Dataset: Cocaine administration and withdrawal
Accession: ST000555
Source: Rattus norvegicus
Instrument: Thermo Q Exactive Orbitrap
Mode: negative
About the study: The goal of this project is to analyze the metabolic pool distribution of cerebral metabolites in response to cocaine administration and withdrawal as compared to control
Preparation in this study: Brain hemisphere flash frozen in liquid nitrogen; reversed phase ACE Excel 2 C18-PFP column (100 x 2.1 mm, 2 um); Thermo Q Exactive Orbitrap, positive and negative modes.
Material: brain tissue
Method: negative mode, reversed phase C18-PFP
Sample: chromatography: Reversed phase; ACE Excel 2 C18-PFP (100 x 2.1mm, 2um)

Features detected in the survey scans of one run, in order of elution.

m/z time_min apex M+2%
157.1 1.64 3.5e4 -
164.1 1.64 1.8e4 -
316.1 1.64 1.6e4 -
421.0 1.64 1.2e4 -
650.1 1.64 9.2e3 -
429.2 1.64 6.5e3 -
317.2 1.64 6.0e3 -
484.2 1.64 5.8e3 -
437.3 1.65 1.5e4 29
544.1 1.65 9.2e3 -
488.1 1.65 7.7e3 -
300.1 1.65 6.4e3 -
466.2 1.65 5.7e3 -
933.3 1.66 3.7e4 20
175.1 1.66 1.3e4 -
269.1 1.66 1.1e4 -
242.1 1.66 9.3e3 -
764.1 1.66 6.6e3 -
777.1 1.66 5.7e3 -
250.0 1.67 2.9e4 -
160.0 1.67 2.7e4 -
266.1 1.67 8.6e3 -
174.1 1.67 6.2e3 -
400.2 1.67 2.9e4 -
475.2 1.67 2.2e4 -
259.1 1.67 1.9e4 -
227.2 1.67 1.3e4 -
384.2 1.67 6.7e3 -
350.2 1.67 5.6e3 -
467.1 1.68 1.1e4 -
229.1 1.68 1.1e4 -
635.4 1.68 7.7e3 -
263.1 1.68 6.5e3 -
738.9 1.69 2.5e4 -
684.0 1.69 1.3e4 -
238.1 1.70 2.8e4 -
257.2 1.70 2.3e4 -
739.0 1.70 9.7e3 -
454.2 1.70 9.3e3 -
239.1 1.70 9.2e3 -
395.2 1.70 7.5e3 -
977.3 1.70 6.2e3 -
495.9 1.70 6.0e3 -
258.2 1.71 3.4e4 -
256.3 1.71 1.6e4 -
125.0 1.71 1.3e4 -
281.2 1.71 1.0e4 -
274.1 1.71 1.0e4 -
447.2 1.71 1.0e4 -
499.2 1.71 6.6e3 -
190.1 1.71 5.6e3 -
854.2 1.71 3.0e4 -
453.3 1.71 9.4e3 -
400.2 1.72 2.4e4 -
549.2 1.72 9.0e3 -
288.1 1.72 6.6e3 -
362.2 1.73 9.0e3 -
469.3 1.73 8.8e3 19
383.1 1.74 3.0e4 15
719.4 1.74 2.8e4 13
562.2 1.75 1.1e4 -
398.2 1.75 9.8e3 -
514.0 1.75 7.5e3 -
695.9 1.75 6.9e3 -
160.0 1.75 5.6e3 -
313.1 1.76 2.3e4 -
257.1 1.76 2.1e4 -
718.8 1.76 1.1e4 -
542.1 1.76 9.9e3 -
835.0 1.76 7.0e3 -
524.2 1.76 6.6e3 -
560.1 1.76 6.4e3 -
782.4 1.76 5.6e3 -
544.1 1.76 5.5e3 -
352.1 1.77 8.2e3 -
782.1 1.77 6.3e3 -
724.2 1.77 5.9e3 -
545.1 1.77 5.6e3 -
738.9 1.78 2.0e4 -
684.2 1.78 1.7e4 -
977.0 1.78 1.5e4 -
593.3 1.78 1.0e4 -
467.1 1.78 6.4e3 -
686.3 1.78 5.7e3 -
900.0 1.78 3.4e4 -
130.1 1.78 2.8e4 -
190.1 1.78 2.5e4 -
902.0 1.78 1.9e4 -
661.1 1.78 1.4e4 -
458.3 1.78 1.3e4 -
751.1 1.78 7.5e3 -
101.0 1.78 7.3e3 -
551.1 1.78 7.2e3 -
607.2 1.79 3.7e4 -
609.3 1.79 1.7e4 -
390.1 1.79 1.7e4 18
522.2 1.79 8.1e3 -
600.0 1.79 6.8e3 -
922.1 1.79 6.0e3 -
705.0 1.79 5.8e3 -
573.7 1.80 6.0e3 -
531.2 1.80 5.8e3 -
153.0 1.81 1.2e4 -
419.1 1.81 9.8e3 -
187.1 1.81 9.6e3 -
240.0 1.83 1.7e4 -
443.2 1.83 1.2e4 24
436.2 1.84 3.4e4 -
386.2 1.84 1.3e4 -
593.0 1.84 1.3e4 -
341.1 1.84 1.1e4 -
770.1 1.84 6.2e3 -
549.2 1.84 5.7e3 -
270.1 1.84 1.5e4 -
759.5 1.84 1.2e4 -
304.1 1.84 7.3e3 -
536.2 1.84 6.7e3 -
352.0 1.85 2.0e4 10
374.1 1.85 5.5e3 -
272.1 1.86 1.9e4 -
273.1 1.86 6.3e3 -
356.0 1.87 1.5e4 -
241.0 1.88 2.5e4 -
125.0 1.88 2.0e4 -
284.8 1.88 1.9e4 -
775.7 1.88 1.1e4 -
414.2 1.88 3.2e4 -
499.2 1.88 1.9e4 23
274.2 1.88 1.8e4 -
296.2 1.88 1.3e4 -
331.1 1.88 1.3e4 -
239.1 1.88 1.0e4 -
349.2 1.88 8.5e3 -
648.4 1.88 7.7e3 -
529.3 1.88 7.5e3 -
530.3 1.88 7.2e3 -
488.2 1.88 6.1e3 -
333.2 1.88 6.1e3 -
387.3 1.88 6.0e3 -
520.2 1.88 5.6e3 -
747.5 1.88 5.6e3 -
526.3 1.89 3.5e4 -
715.3 1.89 3.0e4 18
345.1 1.89 2.9e4 10
215.1 1.89 2.2e4 -
231.2 1.89 2.0e4 -
385.3 1.89 1.6e4 -
551.3 1.89 1.6e4 17
774.8 1.89 1.6e4 -
367.3 1.89 1.3e4 -
541.4 1.89 1.2e4 -
315.2 1.89 1.2e4 -
602.2 1.89 1.1e4 -
344.3 1.89 1.0e4 -
154.1 1.89 9.9e3 -
560.2 1.89 8.9e3 -
596.3 1.89 8.7e3 -
256.1 1.89 7.4e3 -
386.3 1.89 7.2e3 -
332.2 1.89 7.1e3 -
737.3 1.89 6.9e3 -
249.1 1.90 3.7e4 -
990.3 1.90 2.3e4 -
187.2 1.90 2.0e4 -
245.1 1.90 1.6e4 -
170.3 1.90 1.2e4 -
192.1 1.90 1.1e4 -
521.2 1.90 1.1e4 -
542.3 1.90 9.3e3 -
597.3 1.90 7.2e3 -
714.1 1.90 6.9e3 -
259.1 1.90 6.6e3 -
318.2 1.90 5.7e3 -
506.1 1.90 5.6e3 -
413.2 1.91 1.0e4 -
234.2 1.91 7.6e3 -
364.2 1.91 7.5e3 -
360.2 1.91 7.1e3 -
359.2 1.91 6.8e3 -
240.2 1.91 1.6e4 -
691.1 1.91 1.3e4 -
523.3 1.91 7.9e3 -
732.3 1.91 7.6e3 -
352.2 1.91 7.5e3 -
940.4 1.91 6.8e3 -
235.1 1.91 6.1e3 -
284.1 1.91 5.6e3 -
228.1 1.91 5.5e3 -
314.3 1.92 1.9e4 -
147.1 1.92 1.6e4 -
351.2 1.92 1.6e4 -
210.1 1.92 1.4e4 -
556.2 1.92 1.1e4 -
536.1 1.92 9.8e3 -
308.1 1.92 9.8e3 -
497.2 1.92 9.4e3 -
473.2 1.92 8.9e3 -
417.2 1.92 7.9e3 -
720.1 1.92 7.1e3 -
199.2 1.92 6.9e3 -
